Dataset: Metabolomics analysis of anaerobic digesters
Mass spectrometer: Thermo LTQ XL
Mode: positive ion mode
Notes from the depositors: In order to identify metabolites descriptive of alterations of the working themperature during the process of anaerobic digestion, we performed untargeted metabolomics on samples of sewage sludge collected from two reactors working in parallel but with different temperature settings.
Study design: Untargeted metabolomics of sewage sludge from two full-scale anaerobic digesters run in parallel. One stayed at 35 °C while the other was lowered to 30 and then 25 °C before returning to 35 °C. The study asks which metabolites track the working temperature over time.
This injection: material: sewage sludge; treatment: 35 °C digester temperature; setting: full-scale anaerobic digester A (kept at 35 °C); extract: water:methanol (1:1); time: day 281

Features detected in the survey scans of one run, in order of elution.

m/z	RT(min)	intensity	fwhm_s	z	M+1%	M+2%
88.075	0.06	2.7e5	3	-	-	-
60.044	0.09	3.8e5	9	-	-	-
268.097	0.16	1.8e4	7	1	24	-
286.107	0.16	1.1e4	11	-	-	-
326.065	0.22	1.0e4	7	-	-	-
64.015	0.23	3.6e5	5	-	-	-
288.117	0.23	9.3e3	18	-	-	-
165.113	0.23	9.0e3	17	-	-	-
59.060	0.25	3.8e5	5	-	-	-
60.044	0.27	3.7e5	11	1	2	-
88.075	0.27	3.0e5	5	-	-	-
105.042	0.27	1.4e4	30	-	-	-
268.099	0.27	1.1e4	7	-	-	-
112.896	0.28	2.0e4	8	-	-	-
325.073	0.28	1.1e4	8	-	-	-
104.992	0.30	2.3e4	8	-	-	-
120.966	0.30	1.5e4	11	-	-	-
64.015	0.33	3.9e5	8	-	-	-
59.060	0.33	3.4e5	16	-	-	-
59.060	0.36	3.6e5	6	-	-	-
88.075	0.36	2.9e5	10	-	-	-
60.044	0.38	3.8e5	5	-	-	-
165.113	0.38	1.1e4	9	-	-	-
415.324	0.38	9.7e3	6	-	-	-
336.311	0.39	1.4e4	8	-	-	-
268.103	0.41	1.8e5	9	1	9	-
344.225	0.41	7.5e4	6	1	17	-
358.241	0.41	2.3e4	6	1	20	-
330.209	0.42	1.6e5	6	1	13	3
316.194	0.42	3.7e4	5	1	19	-
351.138	0.42	1.0e4	8	-	-	-
260.933	0.44	9.0e4	13	-	-	-
277.960	0.44	3.1e4	17	-	-	-
380.336	0.44	1.1e4	10	-	-	-
590.479	0.44	1.0e4	4	-	-	-
281.862	0.44	8.7e3	11	-	-	-
576.464	0.45	7.7e3	7	-	-	-
60.044	0.47	3.5e5	6	-	-	-
64.015	0.47	3.5e5	5	-	-	-
118.086	0.47	1.3e4	7	-	-	-
634.507	0.47	8.9e3	6	-	-	-
620.491	0.48	1.2e4	5	-	-	-
262.929	0.48	1.2e4	14	-	-	-
83.060	0.50	2.1e4	29	-	-	-
165.113	0.50	8.7e3	6	-	-	-
88.075	0.52	2.5e5	13	-	-	-
310.241	0.52	8.7e3	4	-	-	-
111.066	0.53	1.9e4	12	-	-	-
427.378	0.55	4.5e4	6	1	22	73
536.436	0.55	1.9e4	6	1	50	-
391.284	0.55	1.7e4	7	-	-	-
59.060	0.56	3.1e5	5	-	-	-
414.284	0.56	1.8e4	6	-	-	-
385.346	0.56	1.4e4	3	-	-	-
149.022	0.56	1.3e4	21	-	-	-
270.279	0.58	3.6e4	4	1	21	-
270.242	0.58	2.5e4	5	-	-	-
254.154	0.58	2.0e4	5	-	-	-
399.251	0.58	1.7e4	4	-	-	-
294.206	0.58	1.6e4	6	-	-	-
568.427	0.58	1.2e4	4	1	50	-
295.227	0.58	9.4e3	8	-	-	-
316.211	0.58	8.1e3	5	-	-	-
372.274	0.59	9.4e4	6	1	20	-
333.300	0.59	8.3e4	5	1	17	-
267.172	0.59	2.9e4	6	-	-	-
277.128	0.59	2.1e4	6	-	-	-
279.159	0.59	1.9e4	7	-	-	-
104.992	0.59	1.4e4	19	-	-	-
255.195	0.59	1.2e4	6	-	-	-
273.185	0.59	1.1e4	6	-	-	-
242.143	0.59	8.5e3	5	-	-	-
275.258	0.59	8.1e3	4	-	-	-
309.242	0.59	7.6e3	8	-	-	-
151.096	0.61	4.2e4	6	-	-	-
364.342	0.61	2.2e4	5	-	-	-
391.342	0.61	2.2e4	6	-	-	-
338.342	0.61	1.6e4	5	-	-	-
466.409	0.61	1.2e4	5	-	-	-
227.127	0.61	1.1e4	14	-	-	-
290.196	0.61	1.1e4	5	-	-	-
105.042	0.61	1.1e4	14	-	-	-
512.503	0.61	1.0e4	5	-	-	-
291.144	0.61	9.7e3	7	-	-	-
347.315	0.61	9.1e3	7	-	-	-
378.357	0.61	9.0e3	4	-	-	-
203.121	0.61	8.4e3	4	-	-	-
277.180	0.61	8.2e3	10	-	-	-
371.256	0.61	8.1e3	5	-	-	-
230.175	0.61	8.1e3	4	-	-	-
253.180	0.61	7.9e3	15	-	-	-
336.311	0.62	7.0e4	5	1	19	-
350.326	0.62	6.5e4	5	1	20	-
319.284	0.62	5.0e4	6	1	22	-
540.533	0.62	2.3e4	5	-	-	-
568.565	0.62	1.6e4	7	-	-	-
308.170	0.62	1.6e4	5	-	-	-
554.550	0.62	1.5e4	5	-	-	-
195.137	0.62	1.4e4	10	-	-	-
526.519	0.62	1.1e4	6	-	-	-
357.240	0.62	9.1e3	5	-	-	-
422.385	0.62	8.5e3	5	-	-	-
333.242	0.62	8.4e3	14	-	-	-
265.216	0.62	7.7e3	9	-	-	-
432.238	0.64	1.9e5	5	1	19	-
415.211	0.64	1.4e5	5	1	24	-
357.311	0.64	6.2e4	5	1	27	-
286.237	0.64	3.6e4	4	-	-	-
408.368	0.64	2.8e4	8	-	-	-
308.280	0.64	2.2e4	5	-	-	-
291.253	0.64	1.8e4	6	-	-	-
249.206	0.64	1.7e4	4	-	-	-
473.264	0.64	1.6e4	5	-	-	-
453.167	0.64	1.4e4	6	-	-	-
209.153	0.64	1.3e4	11	-	-	-
268.227	0.64	1.0e4	9	-	-	-
466.413	0.64	9.0e3	5	-	-	-
281.247	0.64	8.3e3	5	-	-	-
425.136	0.65	7.0e4	6	1	24	7
216.159	0.65	3.7e4	5	-	-	-
394.352	0.65	3.6e4	7	1	22	-
570.545	0.65	3.2e4	5	1	31	-
377.326	0.65	2.8e4	7	-	-	-
584.560	0.65	2.7e4	5	-	-	-
228.232	0.65	1.9e4	5	-	-	-
281.102	0.65	1.6e4	7	-	-	-
293.105	0.65	1.3e4	5	-	-	-
228.961	0.65	1.1e4	11	-	-	-
235.154	0.65	1.1e4	10	-	-	-
267.122	0.65	1.1e4	5	-	-	-
291.216	0.65	1.1e4	5	-	-	-
237.148	0.65	1.0e4	9	-	-	-
305.268	0.65	9.2e3	9	-	-	-
211.133	0.65	8.1e3	8	-	-	-
445.233	0.67	6.3e4	6	1	27	-
380.337	0.67	4.0e4	5	1	27	-
363.310	0.67	3.2e4	5	1	28	-
556.529	0.67	1.7e4	5	-	-	-
369.170	0.67	1.4e4	7	-	-	-
166.975	0.67	1.4e4	8	-	-	-
524.451	0.67	1.1e4	5	-	-	-
366.285	0.67	8.5e3	5	-	-	-
59.060	0.68	2.8e5	5	1	1	-
228.196	0.68	1.1e5	5	1	15	-
352.306	0.68	2.1e4	5	-	-	-
474.248	0.68	2.1e4	5	-	-	-
83.060	0.68	1.7e4	5	-	-	-
253.162	0.68	1.3e4	8	-	-	-
460.268	0.68	1.0e4	5	-	-	-
235.190	0.68	7.6e3	9	-	-	-
214.180	0.70	2.2e4	5	-	-	-
452.394	0.70	2.0e4	11	-	-	-
237.102	0.70	1.9e4	5	-	-	-
221.174	0.70	1.7e4	5	-	-	-
302.269	0.70	1.6e4	4	-	-	-
482.368	0.70	1.3e4	5	-	-	-
256.227	0.70	9.7e3	9	-	-	-
133.027	0.70	9.5e3	15	-	-	-
510.435	0.70	9.2e3	9	-	-	-
319.263	0.70	8.7e3	8	-	-	-
349.295	0.70	7.4e3	5	-	-	-
207.159	0.72	2.1e5	5	1	9	-
88.075	0.72	2.0e5	10	-	-	-
272.258	0.72	8.9e4	5	-	-	-
244.227	0.72	8.4e4	5	1	15	-
243.170	0.72	5.4e4	5	-	-	-
438.378	0.72	3.0e4	8	1	34	-
598.452	0.72	1.3e4	8	-	-	-
229.141	0.72	1.1e4	6	-	-	-
279.216	0.72	1.1e4	4	-	-	-
287.058	0.72	9.6e3	5	-	-	-
315.232	0.72	8.1e3	15	-	-	-
224.185	0.73	3.8e4	6	-	-	-
317.247	0.73	2.7e4	12	-	-	-
111.066	0.73	1.7e4	12	-	-	-
540.410	0.73	1.6e4	9	-	-	-
114.091	0.73	1.3e4	17	-	-	-
656.493	0.73	1.2e4	5	-	-	-
266.196	0.73	1.2e4	5	-	-	-
271.151	0.73	1.0e4	5	-	-	-
355.283	0.73	8.3e3	15	-	-	-
568.478	0.73	8.3e3	8	-	-	-
424.363	0.75	6.4e4	5	-	-	-
286.237	0.75	4.8e4	5	1	20	-
159.043	0.75	2.5e4	7	-	-	-
105.042	0.75	1.3e4	14	-	-	-
115.075	0.75	1.2e4	4	-	-	-
295.120	0.75	1.1e4	4	-	-	-
191.127	0.75	1.1e4	5	-	-	-
208.154	0.75	1.0e4	4	-	-	-
184.133	0.75	8.4e3	5	-	-	-
502.373	0.76	7.1e4	5	1	24	-
396.332	0.76	3.6e4	4	-	-	-
382.280	0.76	3.2e4	5	-	-	-
324.238	0.76	2.7e4	6	-	-	-
249.170	0.76	2.1e4	5	-	-	-
498.363	0.76	1.9e4	9	-	-	-
172.133	0.76	1.1e4	5	-	-	-
245.115	0.76	1.0e4	5	-	-	-
289.201	0.76	9.3e3	6	-	-	-
